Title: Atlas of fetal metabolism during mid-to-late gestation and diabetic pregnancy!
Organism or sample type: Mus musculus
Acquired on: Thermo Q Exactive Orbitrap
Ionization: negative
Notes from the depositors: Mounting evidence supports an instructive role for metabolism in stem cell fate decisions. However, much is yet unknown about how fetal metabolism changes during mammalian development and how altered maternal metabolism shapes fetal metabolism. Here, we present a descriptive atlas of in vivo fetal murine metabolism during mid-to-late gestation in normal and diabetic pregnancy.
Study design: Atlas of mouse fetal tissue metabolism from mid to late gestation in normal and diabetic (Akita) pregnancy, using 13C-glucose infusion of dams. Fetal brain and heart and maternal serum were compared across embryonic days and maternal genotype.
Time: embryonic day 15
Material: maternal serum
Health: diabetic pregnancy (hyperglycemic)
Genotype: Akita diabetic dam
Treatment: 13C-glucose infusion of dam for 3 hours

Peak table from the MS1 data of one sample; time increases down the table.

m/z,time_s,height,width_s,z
368.9835,510,6.5e4,23,-
184.9664,510,5.3e4,10,-
197.0385,510,5.3e4,32,-
461.0790,510,4.5e4,16,-
83.0123,510,4.5e4,38,-
425.1030,510,4.1e4,22,-
258.0373,510,3.8e4,19,-
251.0026,510,3.6e4,32,-
379.0266,510,3.5e4,16,-
184.9511,510,3.4e4,68,-
581.0860,510,3.3e4,16,-
129.9916,510,3.2e4,19,-
94.9914,510,2.9e4,71,-
204.0502,510,2.8e4,22,-
365.0347,510,2.7e4,16,-
370.9782,510,2.5e4,16,-
171.0397,510,2.3e4,16,-
343.0443,510,2.2e4,26,-
427.0517,510,2.1e4,16,-
563.1839,510,2.1e4,16,-
409.0416,510,2.0e4,16,-
328.0690,510,1.8e4,19,-
404.0655,510,1.7e4,13,-
171.9993,510,1.7e4,19,-
87.0072,513,3.0e5,35,-
135.0282,513,1.3e5,42,-
255.0587,513,1.2e5,26,-
260.9921,513,8.7e4,26,-
253.0489,513,6.7e4,22,-
361.0163,513,5.7e4,16,-
122.0231,513,5.6e4,29,-
389.9835,513,5.0e4,29,-
357.1024,513,4.6e4,26,-
168.0485,513,4.2e4,74,-
468.9566,513,3.9e4,26,-
147.0754,513,3.9e4,23,-
328.9800,513,3.7e4,19,-
277.0407,513,3.2e4,13,-
238.1265,513,2.9e4,64,-
355.0505,513,2.4e4,22,-
249.1485,513,2.3e4,64,-
545.1738,513,2.3e4,16,-
450.9462,513,2.0e4,19,-
205.0338,513,2.0e4,33,-
208.0451,513,2.0e4,16,-
408.9904,513,1.8e4,16,-
353.1477,516,2.2e5,33,-
382.9940,516,9.1e4,22,-
168.9893,516,8.9e4,26,-
364.9833,516,8.2e4,26,-
259.0119,516,6.1e4,39,-
152.9790,516,5.1e4,22,-
189.0028,516,4.5e4,27,-
223.0446,516,4.0e4,26,-
352.1442,516,3.7e4,29,-
144.9739,516,3.7e4,71,-
213.0003,516,3.6e4,19,-
385.0615,516,3.3e4,26,-
371.9727,516,3.3e4,23,-
120.0108,516,3.0e4,29,-
143.0697,516,2.6e4,61,-
352.0507,516,2.6e4,13,-
453.0979,516,2.3e4,16,-
325.1829,516,1.6e4,55,-
111.0184,516,1.6e4,52,-
261.0718,520,4.8e5,23,1
172.9564,520,9.3e4,26,-
122.9659,520,6.3e4,16,-
467.9558,520,5.3e4,23,-
198.9528,520,5.0e4,32,-
258.9199,520,3.9e4,19,-
310.9989,520,3.6e4,29,-
206.0453,520,3.5e4,16,-
629.0965,520,3.3e4,19,-
375.0253,520,3.3e4,26,-
276.9306,520,2.8e4,13,-
375.1297,520,2.6e4,13,-
293.0109,520,2.3e4,19,-
311.1676,520,2.1e4,58,-
140.9765,520,2.0e4,16,-
166.9558,520,2.0e4,13,-
430.9860,520,2.0e4,13,-
391.0021,520,1.9e4,13,-
442.9607,520,1.8e4,16,-
234.0607,520,1.7e4,13,-
540.1160,520,1.6e4,19,-
160.9479,520,1.4e4,16,-
100.9840,523,2.9e5,80,-
398.1287,523,1.6e5,27,1
144.9657,523,9.4e4,20,-
145.0327,523,6.2e4,23,-
399.0221,523,5.7e4,29,-
167.0561,523,5.0e4,74,-
145.0183,523,4.4e4,26,-
239.0329,523,3.4e4,20,-
260.0879,523,3.2e4,13,-
431.0206,523,3.0e4,29,-
250.0356,523,2.8e4,16,-
336.8972,523,2.4e4,13,-
243.0263,523,1.6e4,16,-
140.0102,526,4.5e5,23,-
193.0339,526,4.5e5,55,1
274.1399,526,1.5e5,23,1
148.0227,526,1.1e5,23,-
229.0105,526,9.0e4,48,-
116.9579,526,4.8e4,80,-
182.9289,526,4.0e4,64,-
199.0541,526,2.4e4,39,-
174.9454,530,3.1e5,39,-
133.0126,530,2.5e5,10,-
427.0050,530,1.5e5,42,-
221.0588,530,1.2e5,26,-
284.9464,530,6.6e4,13,-
136.9605,530,6.3e4,36,-
451.1242,530,4.8e4,16,-
335.0463,530,4.2e4,19,-
331.0532,530,3.8e4,29,-
372.1162,530,3.2e4,13,-
196.0439,530,2.9e4,26,-
333.0579,530,2.8e4,23,-
276.8941,530,2.5e4,33,-
137.0251,530,2.3e4,64,-
216.9270,533,3.2e5,36,-
307.0060,533,3.0e5,13,-
242.9900,533,2.7e5,16,-
288.9956,533,2.5e5,16,-
359.0484,533,1.5e5,13,-
96.9420,533,1.3e5,10,-
308.0563,533,1.3e5,36,-
291.0115,533,1.0e5,20,-
403.0741,533,9.5e4,39,-
524.9814,533,7.5e4,36,-
198.9164,533,7.3e4,36,-
237.9874,533,6.7e4,16,-
525.9395,533,6.6e4,36,-
314.8790,533,6.4e4,29,-
623.9166,533,5.2e4,36,-
326.9872,533,4.7e4,13,-
290.9471,533,4.7e4,16,-
240.0180,533,3.7e4,36,-
194.9955,533,3.7e4,29,-
319.0354,533,3.3e4,16,-
261.0273,533,3.1e4,30,-
255.9117,533,3.1e4,29,-
102.0625,533,2.2e4,61,-
334.8782,536,4.8e5,29,1
432.8545,536,1.4e5,29,-
352.8886,536,1.1e5,29,-
96.9643,536,1.1e5,26,-
194.9759,536,8.7e4,26,-
454.8364,536,6.6e4,29,-
194.9370,536,6.5e4,19,-
487.0350,536,5.8e4,32,-
532.8400,536,5.6e4,29,-
458.8510,536,5.3e4,29,-
394.8445,536,4.8e4,29,-
330.8779,536,4.5e4,29,-
210.0064,536,3.9e4,19,-
622.9581,536,3.7e4,29,-
378.8850,536,3.0e4,29,-
184.9528,536,2.9e4,23,-
414.8846,536,2.9e4,26,-
256.9090,536,2.1e4,29,-
135.9434,536,2.0e4,33,-
306.1012,536,1.9e4,16,-
538.8165,536,1.9e4,19,-
136.0225,539,4.8e5,13,1
140.9158,539,3.3e5,26,-
414.8441,539,2.7e5,26,-
96.9786,539,2.3e5,19,-
220.8824,539,1.7e5,26,-
238.8932,539,1.4e5,26,-
96.9647,539,1.3e5,29,-
122.9053,539,1.3e5,26,-
118.9499,539,1.2e5,39,-
163.0233,539,1.2e5,52,-
318.8591,539,1.2e5,22,-
236.9014,539,1.0e5,29,-
258.9907,539,9.6e4,29,-
336.8691,539,7.9e4,19,-
632.7795,539,7.5e4,26,-
277.0319,539,7.1e4,36,-
428.8541,539,5.9e4,29,-
416.8358,539,3.8e4,19,-
730.7553,539,3.6e4,19,-
572.7868,539,2.9e4,22,-
401.0675,539,2.9e4,22,-
78.9653,539,2.4e4,19,-
78.9500,539,2.2e4,22,-
706.9521,539,2.1e4,22,-
167.0005,539,1.9e4,16,-
241.2160,539,1.9e4,49,-
145.1217,539,1.9e4,22,-
314.9041,542,4.4e5,36,-
610.7969,542,3.7e5,22,-
132.9953,542,2.7e5,13,-
510.8588,542,2.6e5,26,-
96.9933,542,2.4e5,23,-
172.0236,542,1.8e5,25,-
133.0275,542,1.6e5,13,-
96.9763,542,1.3e5,32,-
608.8359,542,1.2e5,26,-
182.9954,542,8.8e4,36,-
158.9237,542,7.9e4,22,-
96.9754,542,7.1e4,29,-
504.0090,542,5.9e4,29,-
586.8515,542,5.5e4,19,-
601.9853,542,5.4e4,26,-
630.8170,542,5.1e4,26,-
194.9722,542,4.9e4,26,-
96.9616,542,4.2e4,32,-
392.9026,542,3.8e4,19,-
190.0415,542,3.7e4,19,-
341.0861,542,3.5e4,22,-
293.0558,542,3.3e4,19,-
180.9506,542,3.3e4,36,-
526.8307,542,3.2e4,26,-
398.8845,542,2.9e4,19,-
630.9510,542,2.9e4,29,-
652.7525,542,2.9e4,19,-
612.7985,542,2.7e4,13,-
191.0309,542,2.6e4,19,-
624.8014,542,2.6e4,22,-
176.9972,542,2.6e4,16,-
185.0802,542,1.7e4,33,-
230.9898,546,4.1e5,25,1
510.9925,546,3.4e5,32,1
488.8750,546,2.2e5,26,-
230.9957,546,1.3e5,28,-
238.9758,546,1.3e5,19,-
183.0289,546,1.2e5,39,-
534.8020,546,9.9e4,29,-
412.8678,546,9.7e4,29,-
358.9828,546,8.7e4,26,-
195.0174,546,8.6e4,23,-
146.0443,546,7.5e4,25,-
510.8421,546,6.8e4,26,1
356.9674,546,6.6e4,26,-
194.9546,546,6.3e4,16,-
194.8743,546,5.8e4,19,-
706.8108,546,5.4e4,19,-
118.0121,546,5.0e4,19,-
185.0268,546,4.0e4,45,-
152.0338,546,3.8e4,80,-
496.8608,546,3.5e4,19,-
728.7896,546,3.4e4,22,-
115.0153,546,2.8e4,22,-
483.9643,546,2.6e4,13,-
570.9591,546,2.5e4,29,-
194.9638,546,2.3e4,13,-
194.9076,546,2.0e4,19,-
269.2476,546,1.6e4,25,-
261.0063,549,4.6e5,28,1
133.0177,549,2.2e5,25,-
133.0067,549,2.1e5,22,1
133.0319,549,1.9e5,13,-
133.0085,549,1.9e5,19,1
71.0123,549,1.6e5,28,-
133.0167,549,1.5e5,22,-
96.9802,549,1.1e5,19,-
704.9577,549,1.0e5,32,1
603.9626,549,1.0e5,19,-
133.0232,549,9.4e4,22,-
295.0037,549,9.1e4,58,-
133.0053,549,8.5e4,25,-
133.0031,549,7.5e4,19,-
426.0204,549,6.8e4,25,-
133.0346,549,5.9e4,22,-
133.0007,549,5.3e4,22,-
356.9983,549,4.4e4,22,-
275.0209,549,3.8e4,19,-
328.9732,549,3.6e4,22,-
701.9386,549,3.4e4,13,-
72.9915,549,3.0e4,28,-
168.9892,549,2.9e4,13,-
102.0366,549,2.9e4,64,-
186.1122,549,2.8e4,71,-
628.9281,549,2.7e4,26,-
802.9341,549,2.5e4,22,-
132.9964,552,3.4e5,19,1
133.0074,552,2.3e5,22,1
606.9807,552,1.9e5,32,1
96.9792,552,1.4e5,10,-
413.0144,552,8.4e4,36,-
434.8620,552,5.2e4,29,-
406.0324,552,4.6e4,32,-
726.9395,552,4.3e4,29,-
190.0644,552,3.7e4,19,-
182.9793,552,3.2e4,36,-
85.0028,552,1.7e4,25,-
509.0038,555,2.1e5,36,1
133.0272,555,1.6e5,13,-
530.9513,555,9.4e4,22,-
96.9718,555,8.1e4,29,-
530.9856,555,8.0e4,36,-
329.9676,555,5.3e4,25,-
272.9463,555,4.2e4,22,-
184.9327,555,3.9e4,55,-
381.0770,555,3.4e4,19,-
252.9719,555,3.3e4,16,-
308.9672,555,3.3e4,19,-
177.0025,555,2.7e4,25,-
114.9885,555,2.5e4,19,-
369.0039,555,2.4e4,42,-
346.9915,559,1.6e5,16,-
432.9748,559,1.3e5,22,1
182.9338,559,9.9e4,22,-
304.9903,559,5.7e4,13,-
316.9528,559,5.2e4,19,-
105.0177,559,4.9e4,39,-
335.1552,559,4.3e4,12,-
184.8938,559,3.0e4,36,-
94.9546,559,2.0e4,16,-
431.0138,562,3.3e5,9,-
449.0240,562,2.6e5,9,-
152.9846,562,1.1e5,9,-
605.1380,568,4.9e5,20,-
607.1293,568,3.5e5,41,-
175.0025,568,1.8e5,29,-
187.9815,568,1.4e5,12,-
145.0483,571,3.8e5,21,-
123.0231,571,1.5e5,28,-
75.0072,574,3.5e5,41,-
132.0467,574,3.0e5,32,-
101.5483,574,1.7e5,32,-
217.0817,577,4.9e5,25,-
347.9994,577,4.5e5,51,-
429.9665,577,4.3e5,44,-
245.0769,577,4.3e5,28,-
305.0978,577,3.9e5,21,-
87.0304,577,3.8e5,14,-
171.0759,577,3.4e5,32,-
897.2330,577,3.3e5,29,-
249.0714,577,2.9e5,28,-
84.0075,577,2.8e5,373,-
243.5064,577,2.3e5,32,-
144.0286,577,1.8e5,32,-
123.0573,579,4.7e5,20,-
582.7985,579,4.3e5,26,-
913.2070,579,4.2e5,29,-
141.0653,579,4.0e5,32,-
73.0214,579,3.5e5,32,-
145.5190,579,3.2e5,23,-
228.0740,579,3.1e5,25,-
583.3321,579,3.0e5,17,-
145.4913,579,3.0e5,28,-
230.9956,579,2.7e5,26,-
173.4953,579,2.2e5,26,-
145.7940,579,2.2e5,25,-
145.5845,579,1.8e5,28,-
217.0455,579,1.8e5,32,-
101.0704,579,1.7e5,35,-
182.8968,579,1.2e5,76,-
129.0652,582,4.7e5,28,-
145.0458,582,4.0e5,32,-
201.0502,582,4.0e5,25,-
98.0231,582,3.8e5,25,-
233.0763,582,3.4e5,32,-
477.0742,582,3.2e5,39,-
583.5481,582,2.9e5,23,-
523.0857,582,2.1e5,23,-
265.0680,582,2.0e5,19,-
202.0943,582,1.8e5,20,-
182.9900,582,1.4e5,77,-
123.0046,585,4.5e5,20,-
247.0556,585,4.1e5,25,-
123.0773,585,3.2e5,32,-
159.0759,585,3.0e5,26,-
145.5565,585,2.5e5,25,-
636.0820,585,2.5e5,41,-
115.0578,585,1.6e5,32,-
145.0221,588,3.3e5,35,-
583.3146,588,3.0e5,23,-
640.0891,588,2.1e5,32,-
145.0135,591,4.9e5,17,-
123.0384,591,3.5e5,23,-
128.0336,591,1.5e5,72,-
182.9581,596,1.9e5,34,-
116.0701,596,7.0e4,26,-
209.0287,599,4.2e5,34,-
165.0388,599,1.9e5,25,-
182.9355,599,1.1e5,19,-
344.0033,599,9.0e4,19,-
96.9571,606,4.3e5,16,-
897.2441,606,3.4e5,36,-
162.9563,606,6.7e4,288,-
210.9708,606,5.8e4,13,-
239.0585,606,5.4e4,352,-
611.1416,609,3.4e5,23,1
459.0629,609,2.3e5,13,-
351.0557,609,2.2e5,13,-
431.0145,609,1.4e5,13,-
305.0679,609,1.4e5,16,-
78.9574,609,1.1e5,39,-
449.0246,609,7.0e4,13,-
313.0032,609,6.9e4,13,-
103.9973,609,5.8e4,55,-
135.0435,609,4.0e4,389,-
102.0366,609,3.2e4,369,-
703.1230,612,2.5e5,13,-
